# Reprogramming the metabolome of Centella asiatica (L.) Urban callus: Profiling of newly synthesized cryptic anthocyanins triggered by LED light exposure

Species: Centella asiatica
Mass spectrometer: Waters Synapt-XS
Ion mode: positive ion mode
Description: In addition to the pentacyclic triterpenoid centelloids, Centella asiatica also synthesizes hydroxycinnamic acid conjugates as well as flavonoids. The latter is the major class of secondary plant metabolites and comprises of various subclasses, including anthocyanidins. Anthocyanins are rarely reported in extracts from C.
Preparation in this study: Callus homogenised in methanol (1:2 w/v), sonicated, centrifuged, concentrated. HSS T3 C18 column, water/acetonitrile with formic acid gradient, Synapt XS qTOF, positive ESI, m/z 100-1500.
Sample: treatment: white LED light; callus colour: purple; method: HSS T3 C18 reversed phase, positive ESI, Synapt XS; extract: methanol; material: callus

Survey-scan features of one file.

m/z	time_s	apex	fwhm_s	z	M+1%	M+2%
210.085	78	3.0e2	2	-	-	-
391.176	78	2.7e2	1	-	-	-
343.146	78	2.5e2	3	-	-	-
356.163	78	2.4e2	1	-	-	-
543.179	78	2.3e2	3	-	-	-
322.136	78	2.2e2	2	-	-	-
248.079	78	7.6e2	1	-	-	-
174.091	78	5.5e2	2	-	-	-
180.102	78	4.8e2	3	-	-	-
294.176	78	2.7e2	2	-	-	-
295.106	78	2.6e2	2	-	-	-
522.240	78	2.3e2	3	-	-	-
261.059	78	5.6e2	3	-	-	-
470.142	78	5.0e2	2	-	-	-
441.191	78	3.3e2	3	-	-	-
324.656	78	2.8e2	2	-	-	-
402.195	78	2.5e2	2	-	-	-
280.120	78	2.3e2	12	-	-	-
399.169	78	2.2e2	2	-	-	-
423.123	78	3.7e2	3	-	-	-
442.167	78	3.0e2	2	-	-	-
318.126	78	2.9e2	3	-	-	-
310.132	78	2.8e2	2	-	-	-
448.202	78	2.8e2	2	1	34	-
176.138	79	2.5e2	2	-	-	-
399.162	79	2.4e2	3	-	-	-
214.087	79	6.3e2	3	-	-	-
190.158	79	3.3e2	3	-	-	-
375.140	79	6.6e2	4	1	28	13
301.150	79	3.1e2	1	-	-	-
438.147	79	2.6e2	2	-	-	-
290.117	79	2.2e2	1	-	-	-
372.272	80	4.1e2	3	-	-	-
289.072	80	2.4e2	5	-	-	-
237.153	80	2.2e2	2	-	-	-
220.124	80	2.7e2	2	-	-	-
204.139	81	3.4e2	2	-	-	-
310.120	81	5.3e2	3	-	-	-
338.211	81	2.5e2	3	-	-	-
398.200	81	2.2e2	2	-	-	-
502.291	81	2.2e2	2	-	-	-
400.282	82	3.1e2	2	-	-	-
171.163	82	2.4e2	9	-	-	-
636.319	82	2.3e2	2	1	42	-
319.174	83	3.6e2	3	-	-	-
237.155	83	2.3e2	3	-	-	-
188.071	83	2.3e2	3	-	-	-
176.107	84	2.8e2	2	-	-	-
400.179	84	2.4e2	3	-	-	-
472.186	84	4.0e2	3	1	19	-
463.238	85	2.6e2	2	-	-	-
460.242	85	2.2e2	4	-	-	-
196.111	85	3.4e2	2	-	-	-
174.124	85	2.8e2	2	-	-	-
205.080	85	6.7e2	2	-	-	-
281.088	85	2.3e2	2	-	-	-
338.203	85	2.3e2	3	-	-	-
213.119	85	2.2e2	2	-	-	-
338.208	85	3.4e2	3	-	-	-
204.105	85	3.2e2	5	-	-	-
224.145	86	3.0e2	9	-	-	-
236.140	86	2.5e2	7	-	-	-
213.126	86	2.4e2	3	-	-	-
361.181	86	5.6e2	4	1	30	-
325.135	86	2.7e2	2	-	-	-
310.081	86	2.4e2	4	-	-	-
165.068	86	2.2e2	3	-	-	-
389.128	86	3.2e2	3	-	-	-
191.115	86	3.2e2	3	-	-	-
166.100	86	2.2e2	5	-	-	-
228.188	87	7.4e2	3	-	-	-
153.114	87	4.0e2	3	-	-	-
257.128	87	2.2e2	3	-	-	-
332.206	87	4.2e2	3	-	-	-
210.130	87	4.5e2	3	-	-	-
280.119	87	2.8e2	2	-	-	-
460.224	88	2.1e2	5	-	-	-
363.201	88	2.1e2	3	-	-	-
310.117	88	4.0e2	5	-	-	-
214.088	88	3.1e2	3	-	-	-
204.101	88	3.0e2	2	-	-	-
230.128	88	2.5e2	4	-	-	-
189.140	88	2.4e2	2	-	-	-
460.205	88	2.6e2	3	-	-	-
636.320	89	3.2e2	1	-	-	-
320.197	89	3.1e2	2	-	-	-
366.141	89	3.0e2	6	-	-	-
423.248	89	2.7e2	2	-	-	-
184.075	90	6.7e2	2	-	-	-
196.092	90	2.5e2	3	-	-	-
412.211	90	2.2e2	2	-	-	-
233.131	90	5.0e2	5	-	-	-
412.217	90	2.8e2	3	-	-	-
186.107	90	2.3e2	2	-	-	-
196.128	91	4.2e2	2	-	-	-
301.160	91	2.4e2	1	-	-	-
237.153	92	3.8e2	3	-	-	-
189.139	92	5.2e2	3	-	-	-
294.177	92	4.8e2	6	-	-	-
234.116	92	4.3e2	4	-	-	-
